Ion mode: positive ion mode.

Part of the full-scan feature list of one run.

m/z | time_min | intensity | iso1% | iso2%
149.955 | 13.36 | 4.1e1 | - | -
143.962 | 13.37 | 6.0e1 | - | -
396.332 | 13.38 | 4.4e1 | - | -
526.420 | 13.38 | 4.3e1 | - | -
484.370 | 13.39 | 6.1e1 | - | -
572.439 | 13.39 | 4.1e1 | - | -
454.366 | 13.39 | 3.7e1 | - | -
614.461 | 13.41 | 4.2e1 | - | -
223.987 | 13.42 | 6.5e1 | - | -
396.337 | 13.42 | 5.3e1 | - | -
639.271 | 13.43 | 7.1e1 | - | -
482.398 | 13.43 | 4.1e1 | - | -
154.969 | 13.44 | 3.9e1 | - | -
115.965 | 13.45 | 4.5e1 | - | -
139.987 | 13.47 | 1.0e2 | - | -
158.966 | 13.47 | 6.1e1 | - | -
658.490 | 13.47 | 5.2e1 | - | -
141.984 | 13.49 | 6.5e1 | - | -
410.351 | 13.51 | 6.0e1 | - | -
468.367 | 13.51 | 4.4e1 | - | -
639.262 | 13.51 | 8.5e1 | - | -
186.983 | 13.52 | 6.5e1 | - | -
143.960 | 13.52 | 5.9e1 | - | -
484.380 | 13.54 | 6.1e1 | - | -
702.512 | 13.54 | 5.0e1 | - | -
614.470 | 13.58 | 5.5e1 | - | -
790.566 | 13.59 | 5.6e1 | - | -
154.974 | 13.59 | 5.0e1 | - | -
410.353 | 13.60 | 5.5e1 | - | -
140.997 | 13.61 | 5.5e1 | - | -
542.411 | 13.61 | 3.7e1 | - | -
657.267 | 13.62 | 4.1e1 | - | -
556.436 | 13.62 | 4.0e1 | - | -
223.988 | 13.64 | 7.2e1 | - | -
482.398 | 13.64 | 4.6e1 | - | -
468.373 | 13.66 | 4.6e1 | - | -
158.002 | 13.67 | 3.8e1 | - | -
454.370 | 13.67 | 4.7e1 | - | -
556.424 | 13.68 | 3.9e1 | - | -
747.541 | 13.68 | 3.8e1 | - | -
790.564 | 13.70 | 8.1e1 | - | -
570.448 | 13.70 | 5.8e1 | 50 | -
438.388 | 13.70 | 5.0e1 | - | -
703.520 | 13.70 | 3.8e1 | - | -
468.380 | 13.71 | 4.2e1 | - | -
158.965 | 13.72 | 4.7e1 | - | -
182.965 | 13.73 | 9.3e1 | 17 | -
143.960 | 13.74 | 6.9e1 | - | -
141.985 | 13.74 | 5.1e1 | - | -
440.352 | 13.75 | 6.2e1 | - | -
438.379 | 13.76 | 6.0e1 | - | -
746.540 | 13.77 | 9.1e1 | - | -
657.280 | 13.78 | 4.9e1 | - | -
498.387 | 13.78 | 4.6e1 | - | -
452.392 | 13.79 | 4.3e1 | - | -
512.409 | 13.80 | 4.5e1 | - | -
424.373 | 13.81 | 6.4e1 | - | -
528.406 | 13.81 | 5.7e1 | - | -
615.467 | 13.81 | 4.1e1 | - | -
182.962 | 13.82 | 9.8e1 | - | -
143.964 | 13.82 | 8.0e1 | - | -
484.375 | 13.82 | 7.8e1 | - | -
115.968 | 13.82 | 4.8e1 | - | -
468.386 | 13.83 | 6.3e1 | - | -
102.508 | 13.83 | 3.8e1 | - | -
572.444 | 13.83 | 5.4e1 | - | -
141.961 | 13.83 | 3.8e1 | - | -
528.399 | 13.84 | 6.1e1 | - | -
452.400 | 13.84 | 5.2e1 | - | -
531.363 | 13.84 | 4.0e1 | - | -
141.985 | 13.85 | 5.2e1 | - | -
366.315 | 13.85 | 4.3e1 | - | -
656.261 | 13.85 | 3.8e1 | - | -
878.616 | 13.85 | 3.6e1 | - | -
834.588 | 13.87 | 6.3e1 | - | -
570.450 | 13.88 | 1.1e2 | - | -
243.884 | 13.89 | 4.7e1 | - | -
182.965 | 13.90 | 9.6e1 | - | -
790.562 | 13.90 | 8.5e1 | 45 | -
410.353 | 13.90 | 7.5e1 | - | -
615.473 | 13.90 | 5.5e1 | - | -
659.493 | 13.90 | 5.2e1 | - | -
556.437 | 13.90 | 5.0e1 | - | -
747.536 | 13.90 | 4.4e1 | - | -
396.343 | 13.90 | 4.2e1 | - | -
498.388 | 13.90 | 3.7e1 | - | -
656.254 | 13.91 | 3.7e1 | - | -
394.341 | 13.92 | 4.3e1 | - | -
616.455 | 13.92 | 3.6e1 | - | -
746.536 | 13.94 | 1.1e2 | 47 | -
540.437 | 13.94 | 3.9e1 | - | -
482.398 | 13.95 | 8.7e1 | - | -
396.332 | 13.95 | 5.1e1 | - | -
140.998 | 13.96 | 5.7e1 | - | -
527.428 | 13.96 | 4.8e1 | - | -
165.988 | 13.96 | 4.3e1 | - | -
424.370 | 13.97 | 6.8e1 | - | -
422.365 | 13.97 | 4.5e1 | - | -
702.516 | 13.98 | 1.2e2 | - | -
572.423 | 13.98 | 4.4e1 | - | -
542.415 | 13.98 | 3.8e1 | - | -
614.472 | 14.00 | 1.2e2 | - | -
482.403 | 14.00 | 8.3e1 | - | -
436.383 | 14.00 | 4.8e1 | - | -
141.959 | 14.00 | 4.3e1 | - | -
438.384 | 14.01 | 9.4e1 | - | -
703.525 | 14.01 | 5.6e1 | - | -
149.956 | 14.01 | 5.0e1 | - | -
366.317 | 14.01 | 3.8e1 | - | -
628.493 | 14.01 | 3.8e1 | - | -
512.404 | 14.02 | 5.4e1 | - | -
526.418 | 14.03 | 1.0e2 | - | -
141.986 | 14.03 | 6.2e1 | - | -
658.492 | 14.05 | 1.3e2 | - | -
746.540 | 14.05 | 1.0e2 | - | -
487.362 | 14.05 | 3.9e1 | - | -
454.382 | 14.05 | 6.3e1 | - | -
408.355 | 14.05 | 5.7e1 | 44 | -
657.276 | 14.05 | 4.8e1 | - | -
424.378 | 14.06 | 6.9e1 | - | -
426.397 | 14.06 | 4.4e1 | - | -
614.471 | 14.07 | 1.4e2 | - | -
482.394 | 14.07 | 8.4e1 | - | -
410.353 | 14.07 | 7.4e1 | - | -
628.484 | 14.07 | 4.0e1 | - | -
616.453 | 14.07 | 4.0e1 | - | -
791.562 | 14.07 | 3.7e1 | - | -
659.505 | 14.08 | 6.1e1 | - | -
412.380 | 14.08 | 5.3e1 | - | -
335.276 | 14.08 | 5.1e1 | - | -
496.427 | 14.10 | 6.8e1 | - | -
584.465 | 14.10 | 4.6e1 | - | -
615.468 | 14.11 | 6.3e1 | - | -
448.383 | 14.11 | 4.3e1 | - | -
422.363 | 14.12 | 5.4e1 | - | -
834.587 | 14.12 | 4.2e1 | - | -
476.411 | 14.14 | 5.0e1 | 51 | -
158.964 | 14.14 | 3.9e1 | - | -
490.431 | 14.15 | 3.7e1 | - | -
439.388 | 14.16 | 3.9e1 | - | -
421.353 | 14.16 | 3.8e1 | - | -
512.408 | 14.16 | 4.8e1 | - | -
529.413 | 14.16 | 4.5e1 | - | -
115.966 | 14.16 | 4.4e1 | - | -
149.954 | 14.17 | 4.3e1 | - | -
556.439 | 14.17 | 4.2e1 | - | -
165.986 | 14.17 | 4.1e1 | - | -
443.334 | 14.17 | 3.9e1 | - | -
143.962 | 14.18 | 8.3e1 | - | -
496.416 | 14.18 | 6.7e1 | - | -
527.423 | 14.18 | 5.1e1 | - | -
356.381 | 14.18 | 4.5e1 | - | -
424.367 | 14.19 | 7.5e1 | - | -
141.984 | 14.19 | 6.6e1 | - | -
672.507 | 14.19 | 3.7e1 | - | -
482.401 | 14.20 | 1.1e2 | - | -
440.414 | 14.20 | 5.3e1 | - | -
396.330 | 14.20 | 5.1e1 | - | -
141.960 | 14.20 | 4.5e1 | - | -
284.907 | 14.20 | 4.4e1 | - | -
482.394 | 14.21 | 1.1e2 | - | -
571.446 | 14.21 | 5.7e1 | - | -
747.537 | 14.21 | 4.4e1 | - | -
812.479 | 14.21 | 4.4e1 | - | -
223.989 | 14.22 | 8.0e1 | - | -
602.550 | 14.22 | 4.1e1 | - | -
474.400 | 14.22 | 3.8e1 | - | -
410.353 | 14.23 | 6.9e1 | - | -
356.386 | 14.23 | 5.7e1 | - | -
526.420 | 14.24 | 1.3e2 | - | -
661.205 | 14.24 | 8.0e1 | 56 | -
412.387 | 14.25 | 4.7e1 | - | -
483.409 | 14.25 | 4.3e1 | - | -
531.381 | 14.25 | 4.2e1 | - | -
145.957 | 14.25 | 3.8e1 | - | -
659.488 | 14.26 | 4.9e1 | - | -
335.276 | 14.26 | 4.6e1 | - | -
487.354 | 14.26 | 4.3e1 | - | -
453.402 | 14.27 | 5.2e1 | - | -
512.400 | 14.27 | 5.1e1 | - | -
703.521 | 14.27 | 5.9e1 | - | -
478.424 | 14.27 | 5.3e1 | - | -
542.419 | 14.27 | 4.5e1 | - | -
498.387 | 14.27 | 4.4e1 | - | -
443.328 | 14.27 | 4.4e1 | - | -
550.521 | 14.27 | 4.3e1 | - | -
527.429 | 14.27 | 4.2e1 | - | -
380.323 | 14.27 | 3.8e1 | - | -
422.369 | 14.28 | 4.3e1 | - | -
141.964 | 14.29 | 4.9e1 | - | -
628.484 | 14.29 | 3.9e1 | 56 | -
506.466 | 14.30 | 4.1e1 | - | -
366.312 | 14.31 | 4.1e1 | - | -
550.510 | 14.32 | 4.4e1 | - | -
578.552 | 14.32 | 4.2e1 | - | -
149.958 | 14.32 | 3.7e1 | - | -
564.533 | 14.33 | 4.7e1 | - | -
527.420 | 14.33 | 4.6e1 | - | -
487.348 | 14.33 | 4.6e1 | - | -
524.504 | 14.33 | 4.2e1 | - | -
